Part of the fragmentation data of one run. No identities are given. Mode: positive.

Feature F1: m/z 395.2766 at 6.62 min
strong (>30%): 395.2768
medium (5-30%): 95.0877 101.0586 121.0987 123.0424 149.0952 171.1159 197.0728 209.0757 267.1167 280.2230 298.2319 353.2100 393.2159

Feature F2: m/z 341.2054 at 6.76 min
strong (>30%): 341.2050
medium (5-30%): 93.0700 95.0859 109.1032 123.0813 133.1003 135.1152 147.1154 159.1131 167.1612 173.1327 183.0628 209.0759 297.2620

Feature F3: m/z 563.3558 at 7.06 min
strong (>30%): 561.3378 563.3551
medium (5-30%): 267.1219 319.2228 375.2485
weak (<5%): 95.0841 195.0986 209.0762 211.0895 245.1414 265.1046 329.2086 376.2545 560.3611

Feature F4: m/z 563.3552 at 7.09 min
strong (>30%): 563.3553
medium (5-30%): 267.1197 319.2240 375.2502 561.3393
weak (<5%): 123.0410 171.1011 209.0804 211.0919 249.1442 320.2298 321.2375 376.2549 560.3373

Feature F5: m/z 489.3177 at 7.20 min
strong (>30%): 211.0923 335.2148 487.3387 489.3192
medium (5-30%): 123.0400 149.1299 187.1104 195.1009 197.0772 209.0764 317.2090 319.2224 337.2347 486.3265

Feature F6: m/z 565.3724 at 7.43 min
strong (>30%): 565.3699
medium (5-30%): 563.3559
weak (<5%): 95.0843 123.0407 165.0513 165.0869 197.0779 209.0771 211.0924 251.1223 267.1191 321.2428 377.2718 562.3769

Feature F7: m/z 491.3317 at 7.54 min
strong (>30%): 211.0927 489.3008 489.3495 491.3291
medium (5-30%): 123.0391 177.0858 181.0822 193.1196 209.0764 321.2378 337.1752 339.1926 339.2460 488.3402

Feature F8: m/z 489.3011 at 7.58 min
strong (>30%): 337.1765 489.2974
medium (5-30%): 123.0413 193.1199 197.0779 209.0774 211.0924 321.2379 335.2180 337.2273 338.1811 487.2915 487.3387
weak (<5%): 339.1850

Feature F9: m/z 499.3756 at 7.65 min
strong (>30%): 497.3609 499.3760
medium (5-30%): 123.0404
weak (<5%): 121.1013 123.0791 181.0825 197.0767 209.0796 237.1107 255.1214 295.1488 351.2126 496.3460 497.2711

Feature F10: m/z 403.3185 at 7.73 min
strong (>30%): 403.3187
medium (5-30%): 123.0428 123.0806 137.0577 139.0729 165.0856 179.0691 179.1065 183.0614 197.0769 237.1086 255.1239 401.3005

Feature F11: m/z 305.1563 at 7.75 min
strong (>30%): 305.1551
medium (5-30%): 91.0549 107.0823

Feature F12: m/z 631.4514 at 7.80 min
strong (>30%): 335.2192 629.4391 631.4543
medium (5-30%): 123.0397 195.0988 237.1136 315.1947 317.2093 319.2242 329.1498 331.1881 333.2031 628.4155 629.3848

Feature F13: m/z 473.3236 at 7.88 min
strong (>30%): 195.0973 471.3423
medium (5-30%): 123.0411 135.1179 137.0576 181.0814 193.0835 197.0764 200.9504 207.0966 209.0765 255.1154 321.2358 473.3280

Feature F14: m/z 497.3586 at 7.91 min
strong (>30%): 497.3596
medium (5-30%): 123.0402 181.0849 195.0974 197.0763 223.0954 237.1088 251.1218 255.1170 267.1246 343.2185 494.3005 495.3019 495.3505

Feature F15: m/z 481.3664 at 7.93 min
strong (>30%): 264.2667 481.3630
medium (5-30%): 123.0407 133.1020 153.0883 181.0809 197.0783 237.1075 265.2489 282.2780 306.2795 324.2892 426.3107 479.3362

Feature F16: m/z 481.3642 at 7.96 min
strong (>30%): 481.3622
medium (5-30%): 121.0633 123.0430 137.0600 181.0838 237.1075 264.2705 265.2514 267.1181 282.2813 329.2466 397.3071 479.2242 479.3466

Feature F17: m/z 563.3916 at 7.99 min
strong (>30%): 207.1343
medium (5-30%): 123.0408 137.0569 165.0882 207.0982 208.1384 249.1448 251.1246 267.1550 560.1364 560.4194 561.1237 561.4077 563.3967

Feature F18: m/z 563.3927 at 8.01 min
strong (>30%): 207.1343
medium (5-30%): 123.0409 124.0488 165.0891 207.0991 208.1387 249.1443 251.1238 267.1566 560.1319 560.4243 561.1281 561.3676 561.4185

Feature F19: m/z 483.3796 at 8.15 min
strong (>30%): 481.3652 483.3794
medium (5-30%): 123.0405 179.0673 237.1078 481.2626
weak (<5%): 107.0853 121.0620 137.0541 163.0714 195.0984 197.0820 223.0894 251.1224

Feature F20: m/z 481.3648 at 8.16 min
strong (>30%): 481.3636
medium (5-30%): 181.0816 479.3484
weak (<5%): 109.0996 123.0416 123.0806 177.0870 193.0821 197.0775 209.0780 237.1065 263.1241 283.2605 291.1601

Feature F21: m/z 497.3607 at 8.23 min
strong (>30%): 381.2739 497.3598
medium (5-30%): 90.9764 123.0398 137.0546 181.0827 195.0981 237.1065 267.1185 382.2785 423.2861 439.3153 495.2558 495.3475

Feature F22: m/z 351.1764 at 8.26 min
strong (>30%): 349.1823
medium (5-30%): 109.1022 163.0733 181.0817 191.0662 209.0750 221.0737 223.0924 223.1271 265.1086 291.1542 351.1762

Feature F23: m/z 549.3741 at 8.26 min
strong (>30%): 549.3755
medium (5-30%): 547.3621
weak (<5%): 123.0410 181.0837 193.0849 195.0995 197.0768 211.0918 249.1461 255.1155 267.1168 343.1783 489.3909 547.2884

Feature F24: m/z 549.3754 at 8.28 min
strong (>30%): 549.3752
medium (5-30%): 123.0417 137.0571 211.0919 547.3640 547.4310
weak (<5%): 179.0662 197.0757 207.0974 209.0797 249.1461 251.0844 307.1513 546.4377

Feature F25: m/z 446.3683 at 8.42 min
strong (>30%): 123.0409 446.3648
medium (5-30%): 111.0831 167.1077 181.0823 184.8867 209.0815 219.1374 223.0947 237.1047 269.1342 307.1477 443.3459 444.3499

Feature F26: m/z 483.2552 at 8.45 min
strong (>30%): 481.3643
medium (5-30%): 123.0419 165.0498 181.0816 193.0829 209.0779 221.1177 228.2288 235.1301 237.1051 291.1570 351.1808 481.2607 483.2560

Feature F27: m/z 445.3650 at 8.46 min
strong (>30%): 445.3619
medium (5-30%): 123.0403 151.1092 223.0947 237.1426 255.1202 442.3744 443.3525
weak (<5%): 177.0858 181.0792 195.0999 251.1222 288.2380 295.1457

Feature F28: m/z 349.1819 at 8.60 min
strong (>30%): 349.1821
medium (5-30%): 123.0400 179.0663 181.0812 293.1334 347.1761
weak (<5%): 193.0823 247.1287 291.1569

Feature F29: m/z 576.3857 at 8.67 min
strong (>30%): 576.3831
medium (5-30%): 121.0609 123.0410 137.0571 181.0827 195.0971 251.1247 255.1201 295.1491 313.1743 329.1583 573.4028 573.4483 574.4396

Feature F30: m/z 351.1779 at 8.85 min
strong (>30%): 349.1812
medium (5-30%): 209.0789 221.1151 235.1320 293.1335 351.1804
weak (<5%): 123.0398 179.0650 235.0943 237.1068 265.1344 291.1588

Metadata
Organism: Mus musculus
Mass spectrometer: maXis
Preparation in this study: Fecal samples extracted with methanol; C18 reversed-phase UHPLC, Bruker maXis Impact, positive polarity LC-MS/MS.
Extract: methanol
Method: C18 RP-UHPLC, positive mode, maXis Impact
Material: feces
Title: SEED Mouse Fecal
Keywords: mouse, fecal, SEED
Repository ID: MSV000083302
